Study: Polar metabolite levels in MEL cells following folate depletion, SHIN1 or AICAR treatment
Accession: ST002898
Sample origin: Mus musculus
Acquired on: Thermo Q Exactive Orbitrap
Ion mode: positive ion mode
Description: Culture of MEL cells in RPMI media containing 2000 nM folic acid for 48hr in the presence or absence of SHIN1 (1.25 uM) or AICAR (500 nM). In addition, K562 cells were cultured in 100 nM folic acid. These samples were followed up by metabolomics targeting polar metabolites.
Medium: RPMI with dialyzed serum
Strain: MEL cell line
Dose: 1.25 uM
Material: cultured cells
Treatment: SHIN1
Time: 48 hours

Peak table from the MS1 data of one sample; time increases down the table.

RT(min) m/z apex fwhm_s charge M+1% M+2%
2.22 327.201 9.5e5 5 - - -
2.22 799.670 9.0e5 62 - - -
2.22 241.191 8.0e5 9 - - -
2.22 212.165 7.2e5 6 - - -
2.22 138.055 7.1e5 7 - - -
2.22 273.254 6.8e5 7 - - -
2.22 493.128 6.8e5 6 1 21 -
2.22 275.087 5.2e5 10 - - -
2.22 153.066 5.2e5 7 - - -
2.22 272.165 5.2e5 6 - - -
2.22 146.045 5.1e5 6 - - -
2.22 286.054 5.0e5 6 - - -
2.22 383.130 5.0e5 5 - - -
2.22 172.133 4.7e5 13 - - -
2.22 339.140 4.5e5 9 - - -
2.22 397.145 4.2e5 4 - - -
2.22 91.717 4.1e5 6 - - -
2.22 384.223 3.6e5 6 - - -
2.22 307.112 3.6e5 7 - - -
2.22 296.134 3.4e5 7 - - -
2.22 340.124 3.2e5 12 - - -
2.22 390.103 3.2e5 7 - - -
2.22 389.119 3.2e5 7 - - -
2.22 360.093 3.1e5 6 - - -
2.22 263.124 2.9e5 7 - - -
2.22 275.076 2.7e5 4 - - -
2.22 253.082 2.6e5 10 - - -
2.23 285.061 5.2e5 6 - - -
2.25 156.066 1.7e6 9 - - -
2.25 253.103 1.6e6 7 - - -
2.25 266.123 1.2e6 8 - - -
2.25 161.045 1.1e6 25 - - -
2.25 319.113 8.6e5 8 - - -
2.25 272.124 8.6e5 7 - - -
2.25 226.071 8.1e5 10 - - -
2.25 142.123 7.2e5 9 - - -
2.25 304.103 7.2e5 13 - - -
2.25 70.029 6.0e5 6 - - -
2.25 317.098 5.9e5 10 - - -
2.25 334.113 5.3e5 16 - - -
